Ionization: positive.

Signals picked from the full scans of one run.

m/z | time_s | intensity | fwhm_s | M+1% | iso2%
135.975 | 157 | 1.9e1 | 43 | - | -
281.056 | 157 | 1.4e1 | 11 | - | -
439.772 | 157 | 5.1e0 | 12 | - | -
297.087 | 158 | 1.9e1 | 19 | - | -
382.844 | 158 | 1.2e1 | 16 | - | -
117.932 | 159 | 1.6e1 | 7 | - | -
341.823 | 159 | 5.1e0 | 8 | - | -
121.965 | 160 | 4.1e0 | 8 | - | -
159.969 | 161 | 1.3e1 | 5 | - | -
124.961 | 161 | 8.6e0 | 18 | - | -
146.961 | 161 | 7.1e0 | 5 | - | -
211.433 | 161 | 4.3e0 | 16 | - | -
111.021 | 162 | 1.8e1 | 6 | - | -
128.035 | 162 | 6.9e0 | 16 | - | -
386.854 | 163 | 1.4e1 | 6 | - | -
178.992 | 163 | 1.2e1 | 11 | - | -
380.850 | 163 | 1.2e1 | 29 | - | -
119.957 | 163 | 1.0e1 | 9 | - | -
161.970 | 164 | 1.2e1 | 7 | - | -
404.764 | 165 | 5.1e0 | 9 | - | -
147.956 | 166 | 1.2e1 | 10 | - | -
100.960 | 166 | 1.1e1 | 10 | - | -
102.507 | 166 | 9.1e0 | 11 | - | -
119.965 | 167 | 9.1e0 | 11 | - | -
101.096 | 167 | 3.0e0 | 11 | - | -
302.148 | 169 | 1.0e1 | 5 | - | -
211.433 | 169 | 7.1e0 | 14 | - | -
145.052 | 170 | 2.3e1 | 5 | - | -
127.042 | 170 | 1.6e1 | 7 | - | -
158.008 | 170 | 1.0e1 | 12 | - | -
459.206 | 171 | 2.2e1 | 3 | - | -
382.853 | 171 | 9.1e0 | 11 | - | -
381.845 | 171 | 6.1e0 | 16 | - | -
113.944 | 172 | 9.1e0 | 13 | - | -
113.966 | 173 | 2.5e1 | 44 | - | -
184.928 | 173 | 8.1e0 | 8 | - | -
160.963 | 174 | 3.0e0 | 6 | - | -
188.983 | 175 | 6.1e0 | 6 | - | -
142.995 | 176 | 2.6e1 | 9 | - | -
116.966 | 176 | 1.0e1 | 7 | - | -
111.023 | 176 | 9.1e0 | 6 | - | -
103.964 | 176 | 8.1e0 | 16 | - | -
159.962 | 176 | 7.7e0 | 8 | - | -
155.972 | 176 | 6.1e0 | 11 | - | -
182.969 | 178 | 2.4e1 | 13 | - | -
119.960 | 179 | 1.6e1 | 8 | - | -
141.990 | 179 | 1.5e1 | 6 | - | -
158.006 | 179 | 1.3e1 | 6 | - | -
156.967 | 179 | 8.5e0 | 6 | - | -
144.967 | 180 | 9.1e0 | 14 | - | -
153.134 | 180 | 4.1e0 | 6 | - | -
116.954 | 181 | 5.5e0 | 7 | - | -
664.022 | 184 | 2.7e1 | 4 | - | -
130.068 | 184 | 2.6e1 | 5 | - | -
448.981 | 184 | 2.5e1 | 8 | - | -
178.039 | 185 | 2.5e1 | 7 | - | -
318.942 | 185 | 1.4e1 | 8 | - | -
926.999 | 186 | 2.6e1 | 5 | - | -
316.951 | 186 | 2.6e1 | 8 | - | -
476.980 | 186 | 2.4e1 | 4 | - | -
690.022 | 186 | 1.9e1 | 7 | - | -
127.040 | 186 | 9.1e0 | 9 | - | -
145.052 | 187 | 2.7e1 | 8 | - | -
714.954 | 187 | 2.2e1 | 6 | - | -
103.059 | 187 | 2.0e1 | 7 | - | -
493.983 | 189 | 2.2e1 | 14 | - | -
130.969 | 190 | 1.7e1 | 9 | - | -
154.970 | 191 | 2.9e1 | 11 | - | -
108.964 | 191 | 1.6e1 | 35 | - | -
306.901 | 193 | 9.1e0 | 5 | - | -
158.008 | 193 | 7.1e0 | 9 | - | -
135.974 | 194 | 1.9e1 | 6 | - | -
158.013 | 194 | 9.1e0 | 6 | - | -
113.941 | 194 | 5.2e0 | 6 | - | -
154.974 | 195 | 2.8e1 | 7 | - | -
113.967 | 195 | 2.3e1 | 11 | - | -
211.428 | 195 | 7.1e0 | 9 | - | -
128.956 | 198 | 1.3e1 | 4 | - | -
109.969 | 198 | 1.2e1 | 12 | - | -
146.968 | 198 | 7.1e0 | 5 | - | -
145.052 | 202 | 1.9e1 | 9 | - | -
170.101 | 202 | 1.9e1 | 6 | - | -
127.045 | 202 | 8.3e0 | 7 | - | -
108.517 | 206 | 8.0e0 | 9 | - | -
1050.193 | 207 | 2.2e1 | 6 | - | -
302.860 | 207 | 1.3e1 | 10 | - | -
185.928 | 207 | 9.1e0 | 4 | - | -
111.971 | 207 | 6.1e0 | 7 | - | -
125.970 | 208 | 2.8e1 | 8 | - | -
113.969 | 208 | 2.1e1 | 5 | - | -
147.068 | 208 | 1.7e1 | 8 | - | -
153.963 | 208 | 1.0e1 | 5 | - | -
103.968 | 208 | 1.0e1 | 11 | - | -
109.974 | 210 | 1.3e1 | 16 | - | -
211.430 | 210 | 9.1e0 | 16 | - | -
493.987 | 211 | 2.0e1 | 8 | - | -
296.153 | 211 | 1.6e1 | 6 | - | -
130.969 | 211 | 1.4e1 | 9 | - | -
142.991 | 212 | 2.0e1 | 10 | - | -
153.126 | 212 | 9.2e0 | 5 | - | -
381.840 | 212 | 6.1e0 | 10 | - | -
116.971 | 213 | 1.1e1 | 14 | - | -
199.927 | 213 | 5.1e0 | 7 | - | -
125.966 | 214 | 2.8e1 | 14 | - | -
128.955 | 214 | 1.5e1 | 18 | - | -
149.947 | 214 | 9.3e0 | 8 | - | -
142.997 | 215 | 1.6e1 | 9 | - | -
382.853 | 215 | 1.0e1 | 11 | - | -
223.985 | 215 | 8.4e0 | 10 | - | -
102.012 | 215 | 8.1e0 | 17 | - | -
109.513 | 215 | 8.1e0 | 7 | - | -
268.897 | 215 | 5.7e0 | 7 | - | -
325.166 | 216 | 2.4e1 | 7 | - | -
671.299 | 216 | 2.0e1 | 9 | - | -
159.969 | 216 | 1.2e1 | 5 | - | -
236.944 | 216 | 1.1e1 | 10 | - | -
128.033 | 216 | 7.1e0 | 6 | - | -
479.986 | 217 | 1.2e1 | 6 | - | -
202.129 | 218 | 1.2e1 | 7 | - | -
155.972 | 218 | 7.1e0 | 8 | - | -
504.211 | 218 | 7.1e0 | 6 | - | -
182.968 | 219 | 1.9e1 | 10 | - | -
100.960 | 219 | 1.8e1 | 5 | - | -
178.997 | 219 | 1.1e1 | 9 | - | -
119.963 | 219 | 1.0e1 | 18 | - | -
369.126 | 220 | 2.7e1 | 6 | - | -
124.960 | 220 | 1.0e1 | 8 | - | -
108.519 | 220 | 1.0e1 | 5 | - | -
383.845 | 220 | 8.8e0 | 10 | - | -
478.996 | 220 | 6.1e0 | 10 | - | -
114.967 | 221 | 2.4e1 | 7 | - | -
130.972 | 221 | 1.7e1 | 17 | - | -
158.010 | 221 | 1.2e1 | 18 | - | -
111.018 | 222 | 1.4e1 | 7 | - | -
109.970 | 222 | 1.0e1 | 7 | - | -
113.965 | 223 | 2.8e1 | 7 | - | -
318.172 | 225 | 2.3e1 | 6 | - | -
376.162 | 225 | 9.1e0 | 6 | - | -
145.056 | 228 | 1.9e1 | 10 | - | -
328.148 | 230 | 2.8e1 | 19 | - | -
223.064 | 230 | 2.2e1 | 7 | - | -
454.068 | 230 | 7.1e0 | 11 | - | -
1195.261 | 233 | 2.4e1 | 7 | - | -
135.973 | 234 | 1.7e1 | 6 | - | -
179.076 | 234 | 1.2e1 | 10 | - | -
111.019 | 235 | 1.9e1 | 9 | - | -
312.290 | 236 | 2.5e1 | 9 | - | -
158.009 | 236 | 1.0e1 | 6 | - | -
176.969 | 237 | 2.6e1 | 9 | - | -
224.073 | 237 | 1.7e1 | 5 | - | -
769.339 | 238 | 2.4e1 | 6 | - | -
728.316 | 239 | 1.1e1 | 6 | - | -
391.298 | 239 | 9.3e0 | 10 | - | -
182.968 | 243 | 1.9e1 | 9 | - | -
109.969 | 243 | 1.1e1 | 5 | - | -
129.059 | 244 | 9.1e0 | 10 | - | -
267.908 | 245 | 1.0e1 | 7 | - | -
110.979 | 246 | 1.9e1 | 7 | - | -
108.964 | 246 | 1.4e1 | 24 | - | -
252.871 | 246 | 7.6e0 | 6 | - | -
100.961 | 247 | 1.7e1 | 10 | - | -
128.955 | 247 | 1.6e1 | 9 | - | -
236.993 | 247 | 8.1e0 | 8 | - | -
135.974 | 248 | 2.2e1 | 14 | - | -
704.348 | 248 | 9.1e0 | 5 | - | -
386.851 | 248 | 9.1e0 | 7 | - | -
202.128 | 248 | 8.1e0 | 7 | - | -
113.964 | 249 | 2.8e1 | 16 | - | -
178.995 | 249 | 1.5e1 | 11 | - | -
158.003 | 249 | 1.1e1 | 11 | - | -
103.963 | 251 | 1.5e1 | 7 | - | -
159.968 | 251 | 1.2e1 | 5 | - | -
147.947 | 251 | 1.2e1 | 8 | - | -
153.965 | 252 | 1.2e1 | 5 | - | -
153.130 | 252 | 5.1e0 | 5 | - | -
1341.303 | 254 | 1.9e1 | 17 | - | -
558.293 | 254 | 1.5e1 | 9 | - | -
119.964 | 254 | 1.3e1 | 8 | - | -
185.929 | 254 | 7.1e0 | 16 | - | -
182.964 | 255 | 2.0e1 | 9 | - | -
112.016 | 255 | 1.6e1 | 10 | - | -
680.279 | 256 | 2.2e1 | 10 | - | -
129.058 | 259 | 2.7e1 | 11 | - | -
102.510 | 259 | 1.0e1 | 27 | - | -
1195.240 | 260 | 1.5e1 | 16 | - | -
156.992 | 260 | 7.1e0 | 9 | - | -
130.970 | 261 | 1.8e1 | 34 | - | -
128.958 | 261 | 1.3e1 | 9 | - | -
867.212 | 262 | 2.9e1 | 6 | 59 | -
211.437 | 262 | 6.1e0 | 6 | - | -
178.995 | 263 | 1.4e1 | 8 | - | -
102.508 | 264 | 1.0e1 | 5 | - | -
187.927 | 265 | 1.0e1 | 9 | - | -
142.995 | 266 | 2.4e1 | 5 | - | -
128.952 | 266 | 1.3e1 | 12 | - | -
108.518 | 266 | 1.1e1 | 18 | - | -
300.865 | 272 | 1.1e1 | 7 | - | -
154.972 | 273 | 2.7e1 | 5 | - | -
267.902 | 274 | 1.4e1 | 10 | - | -
184.929 | 274 | 1.0e1 | 7 | - | -
